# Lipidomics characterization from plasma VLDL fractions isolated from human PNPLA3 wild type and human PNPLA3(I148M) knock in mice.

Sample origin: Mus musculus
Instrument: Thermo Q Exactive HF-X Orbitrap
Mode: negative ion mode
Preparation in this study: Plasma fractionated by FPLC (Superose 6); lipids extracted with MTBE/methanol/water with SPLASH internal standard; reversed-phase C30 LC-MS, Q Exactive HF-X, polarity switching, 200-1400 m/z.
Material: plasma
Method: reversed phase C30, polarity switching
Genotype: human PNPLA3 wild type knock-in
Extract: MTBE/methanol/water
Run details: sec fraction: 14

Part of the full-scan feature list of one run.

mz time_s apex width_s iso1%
248.9493 1312 2.5e5 17 -
248.9449 1313 2.5e5 5 -
249.0067 1321 2.8e5 12 -
226.9785 1323 7.8e5 803 -
212.9106 1324 6.3e5 8 -
248.9439 1330 3.0e5 13 -
249.0414 1333 4.7e5 7 -
249.0024 1333 2.7e5 10 -
248.9000 1334 8.6e5 28 -
249.0452 1339 8.8e5 9 -
248.8977 1339 6.9e5 8 -
611.5615 1339 5.6e5 76 -
248.9423 1339 3.0e5 7 -
249.0059 1343 3.2e5 21 -
248.9050 1344 6.0e5 5 -
212.9789 1344 2.5e5 61 -
249.0415 1346 5.5e5 8 -
224.9097 1346 2.0e5 19 -
249.0485 1348 7.5e5 9 -
612.5642 1348 2.4e5 121 -
797.6036 1352 2.2e5 11 -
427.9715 1356 4.1e5 88 -
426.9682 1362 4.3e6 129 -
543.0273 1362 3.0e5 65 -
428.9637 1362 2.3e5 13 -
253.1446 1364 3.0e5 52 -
306.1059 1365 1.0e6 58 9
425.4006 1365 3.0e5 12 -
509.4944 1365 2.9e5 10 44
635.6363 1365 2.7e5 8 42
357.1529 1365 2.2e5 13 -
248.9620 1366 1.9e7 9 7
312.0429 1366 1.8e6 145 10
467.4477 1366 4.1e5 11 60
453.4319 1366 3.6e5 14 48
242.1763 1366 2.6e5 17 -
355.0873 1366 2.6e5 7 -
212.9875 1366 2.4e5 7 -
523.5103 1366 2.3e5 19 -
224.9086 1366 2.1e5 54 -
357.1033 1367 2.6e7 9 12
315.0926 1367 5.9e6 12 9
248.9668 1367 4.8e6 4 -
243.1100 1367 4.3e6 190 11
279.0867 1367 2.9e6 10 10
286.0659 1367 2.8e6 9 9
745.6117 1367 2.6e6 18 50
729.6167 1367 1.8e6 10 48
316.9481 1367 1.8e6 7 7
343.0874 1367 1.7e6 7 12
383.0800 1367 1.3e6 11 17
275.1000 1367 9.8e5 278 14
452.9232 1367 9.2e5 7 10
371.1188 1367 7.2e5 10 -
263.9854 1367 6.4e5 8 -
331.9729 1367 6.0e5 7 -
725.6429 1367 5.6e5 97 51
293.1762 1367 5.6e5 294 -
306.9194 1367 4.7e5 7 -
330.1122 1367 4.6e5 8 33
353.9548 1367 4.3e5 7 -
372.1134 1367 4.2e5 11 -
588.8987 1367 4.1e5 9 -
343.1239 1367 4.0e5 8 -
481.4633 1367 3.8e5 13 31
374.9070 1367 3.8e5 7 -
735.5824 1367 3.1e5 10 -
238.9317 1367 3.1e5 8 -
1027.8674 1367 3.0e5 23 87
346.9976 1367 3.0e5 5 -
399.9601 1367 2.8e5 6 -
369.1031 1367 2.7e5 8 -
443.1513 1367 2.7e5 4 -
537.5261 1367 2.7e5 11 -
411.3849 1367 2.5e5 8 -
378.9186 1367 2.4e5 8 -
579.5734 1367 2.2e5 4 -
413.0906 1367 2.1e5 19 -
264.9344 1367 2.1e5 8 -
421.9423 1367 2.1e5 6 -
565.5571 1367 2.0e5 10 -
743.5961 1367 2.0e5 11 42
384.9357 1368 3.0e6 13 7
289.1156 1368 1.9e6 206 13
229.0942 1368 1.7e6 256 9
265.0712 1368 1.2e6 10 14
244.0555 1368 4.0e5 8 -
439.4161 1368 3.6e5 13 36
495.4788 1368 3.3e5 12 38
442.8945 1368 3.0e5 9 -
333.9385 1368 2.9e5 6 -
272.0505 1368 2.9e5 33 -
649.6518 1368 2.4e5 8 -
709.6475 1368 2.3e5 11 59
551.5415 1368 2.3e5 8 -
301.1155 1368 2.2e5 14 -
663.6675 1368 2.2e5 8 62
651.6307 1368 2.0e5 9 -
248.9040 1369 7.3e5 14 -
701.5852 1369 3.3e5 10 49
510.8822 1369 2.4e5 8 -
237.0759 1369 2.4e5 14 -
280.9398 1369 1.9e6 12 -
247.1052 1369 6.9e5 91 -
499.4360 1370 7.7e5 231 -
249.0411 1370 5.9e5 4 -
770.9617 1371 3.4e5 26 -
249.0061 1371 3.0e5 9 -
513.4516 1371 2.8e5 140 -
457.3890 1371 2.1e5 48 -
569.5142 1372 2.0e5 196 -
640.5957 1372 2.0e5 77 -
426.9682 1373 4.2e6 147 -
527.4672 1373 1.0e6 227 45
695.6557 1373 2.6e5 225 -
427.9716 1377 4.2e5 147 -
500.4392 1377 3.2e5 188 -
346.8723 1377 2.1e5 5 -
249.0488 1377 6.4e5 3 -
555.4986 1378 8.0e5 227 -
543.0272 1378 2.7e5 61 -
583.5302 1379 6.5e5 259 -
249.0022 1379 3.3e5 5 -
212.9107 1380 2.2e5 3 -
248.9494 1382 2.9e5 7 -
248.8978 1384 6.6e5 9 -
639.5932 1385 3.7e5 233 -
723.6871 1388 2.4e5 88 -
248.9421 1390 3.4e5 14 -
249.0022 1391 2.5e5 9 -
248.9007 1394 9.5e5 85 -
262.0751 1394 2.4e5 5 -
498.7849 1395 2.8e5 8 -
348.8698 1395 2.2e5 12 -
346.8722 1395 2.1e5 15 -
813.5991 1398 3.2e5 148 -
249.0067 1398 3.0e5 7 -
249.0491 1401 7.9e5 26 -
248.9051 1401 6.8e5 17 -
584.5331 1405 2.9e5 140 -
541.4831 1405 2.6e5 40 45
667.6243 1406 3.2e5 148 -
249.0417 1408 6.0e5 17 -
249.0039 1408 3.5e5 17 -
248.9493 1408 2.8e5 12 -
249.0446 1410 8.5e5 33 -
248.9406 1410 3.4e5 11 -
403.0931 1419 2.2e5 39 -
248.9972 1421 3.3e5 67 -
248.8966 1422 5.1e5 7 -
248.9423 1422 3.2e5 11 -
249.0061 1428 3.5e5 9 -
557.8338 1434 2.9e5 8 -
249.0017 1437 3.1e5 9 -
556.5015 1438 4.0e5 196 -
248.9406 1438 3.6e5 10 -
248.9972 1440 3.4e5 55 -
248.9494 1442 2.7e5 14 -
249.0045 1447 2.5e5 5 -
248.9046 1449 6.6e5 37 -
249.0061 1453 3.2e5 6 -
797.6036 1453 2.6e5 136 -
248.9448 1454 2.9e5 7 -
249.0424 1456 7.5e5 7 -
557.8343 1458 2.8e5 10 -
262.0752 1458 2.7e5 9 -
249.0492 1459 7.1e5 50 -
222.9691 1459 3.2e5 1149 -
346.8721 1459 2.2e5 25 -
248.9405 1460 2.9e5 8 -
248.8967 1461 5.3e5 6 -
230.0473 1462 6.3e5 153 -
248.9494 1473 3.2e5 23 -
485.4203 1474 2.9e5 194 -
248.8975 1477 7.3e5 17 -
249.0048 1477 3.7e5 23 -
248.9451 1479 3.6e5 18 -
344.9794 1483 6.6e5 153 -
294.9824 1494 2.9e5 154 -
249.0018 1495 2.9e5 13 -
249.0060 1500 3.7e5 6 -
249.0494 1502 7.0e5 46 -
249.0458 1503 9.0e5 52 -
248.9973 1506 2.7e5 18 -
248.9851 1507 1.1e6 369 -
248.9042 1507 7.5e5 9 -
248.9424 1510 3.2e5 19 -
248.8966 1510 5.0e5 4 -
248.9492 1512 2.5e5 10 -
249.0421 1513 7.5e5 26 -
325.1846 1514 2.1e5 25 -
229.0441 1517 8.4e6 160 -
249.0063 1517 2.8e5 4 -
299.0977 1519 6.0e5 8 -
251.0917 1519 5.5e5 10 -
367.1353 1519 5.1e5 12 -
287.0987 1519 2.7e5 14 -
329.1083 1520 8.9e6 8 11
215.1148 1520 4.5e6 7 10
201.0990 1520 4.1e5 10 -
231.1100 1520 3.8e5 7 -
656.8864 1520 2.8e5 6 -
724.8737 1520 2.1e5 6 -
261.1207 1521 3.2e6 7 10
452.9234 1521 9.7e5 6 8
588.8988 1521 4.8e5 7 -
386.1299 1521 3.0e5 10 -
299.1476 1521 2.6e5 8 -
397.1460 1521 2.2e5 6 -
316.9482 1522 2.4e6 6 7
427.1563 1522 8.2e5 6 17
343.1739 1522 7.0e5 7 18
389.1798 1522 5.2e5 7 -
359.1691 1522 4.7e5 7 -
313.1634 1522 4.6e5 6 -
375.1641 1522 3.5e5 6 -
415.1569 1522 3.0e5 7 -
371.9015 1522 3.0e5 9 -
443.1514 1522 2.5e5 9 -
332.9223 1522 2.1e5 5 -
430.9287 1522 2.0e5 7 -
446.9065 1522 2.0e5 7 -
457.1672 1523 7.9e5 6 19
294.9537 1523 5.9e5 8 18
227.0284 1523 5.0e5 8 -
310.9313 1523 4.8e5 7 -
362.9414 1523 4.6e5 7 19
378.9186 1523 3.0e5 8 -
264.9347 1523 2.4e5 5 -
242.9437 1524 9.0e5 8 -
296.1353 1524 2.1e5 5 -
226.9659 1524 1.2e6 7 13
362.8759 1524 4.0e5 11 -
231.9316 1525 2.7e6 10 -
254.9911 1525 5.9e5 6 -
249.0446 1525 5.6e5 13 -
233.9307 1525 5.0e5 5 -
299.9194 1525 4.9e5 12 -
257.9393 1525 4.7e5 8 -
303.9139 1525 3.8e5 9 -
352.8541 1525 3.4e5 3 -
236.9299 1525 3.0e5 5 -
232.9316 1525 2.6e5 8 -
259.9362 1525 2.3e5 7 -
249.0020 1525 2.1e5 8 -
248.9405 1525 2.1e5 11 -
225.8971 1526 4.7e5 3 -
248.9615 1527 1.9e6 9 -
280.9400 1528 2.4e5 13 -
471.9435 1529 3.5e5 11 -
235.9261 1530 5.9e6 5 -
225.8972 1530 9.2e5 3 -
352.8541 1530 6.4e5 3 -
303.9138 1531 3.2e5 3 -
212.9106 1531 2.6e5 11 -
235.9261 1535 8.2e6 4 -
231.9316 1535 3.5e6 4 -
225.8972 1535 1.7e6 4 -
352.8541 1535 1.6e6 4 -
215.8683 1535 8.9e5 5 -
239.9495 1535 6.3e5 8 -
348.8596 1535 6.2e5 3 -
227.8942 1535 6.1e5 6 -
217.8654 1535 5.5e5 4 -
207.9309 1535 5.4e5 4 -
303.9138 1535 4.7e5 4 -
250.9809 1535 2.6e5 4 -
390.8713 1535 2.2e5 4 -
249.0498 1536 2.6e5 5 -
249.0454 1542 2.9e5 16 -
304.9143 1544 5.2e5 25 -
225.8972 1546 4.2e5 4 -
352.8541 1546 3.4e5 3 -
215.8683 1546 2.7e5 4 -
248.8981 1547 2.2e5 16 -
215.8682 1557 4.4e5 4 -
248.8995 1557 3.0e5 28 -
352.8541 1557 2.9e5 7 -
217.8653 1557 2.3e5 7 -
225.8971 1560 4.3e5 9 -
249.0444 1561 2.8e5 48 -
248.9614 1564 1.1e6 16 -
248.9048 1566 2.3e5 9 -
225.8972 1575 5.0e5 4 -
303.9138 1575 2.2e5 5 -
248.9613 1577 9.5e5 6 -
248.9615 1586 1.1e6 42 -
200.9191 1589 2.0e5 58 -
249.0435 1604 2.4e5 9 -
248.8996 1607 2.4e5 20 -
249.0447 1618 2.5e5 17 -
248.9614 1631 1.1e6 15 -
249.0450 1632 2.7e5 4 -
249.0487 1636 2.7e5 11 -
248.8976 1644 2.5e5 10 -
249.0420 1655 2.7e5 12 -
248.9016 1662 3.5e5 48 -
249.0460 1675 3.5e5 35 -
248.8973 1675 2.6e5 11 -
248.9043 1678 2.9e5 8 -
248.9000 1688 3.8e5 13 -
249.0440 1699 4.0e5 27 -
248.8994 1702 3.9e5 11 -
248.9039 1707 3.3e5 6 -
249.0460 1710 3.8e5 9 -
248.9049 1720 2.4e5 4 -
249.0436 1726 4.0e5 16 -
248.8995 1728 4.0e5 14 -
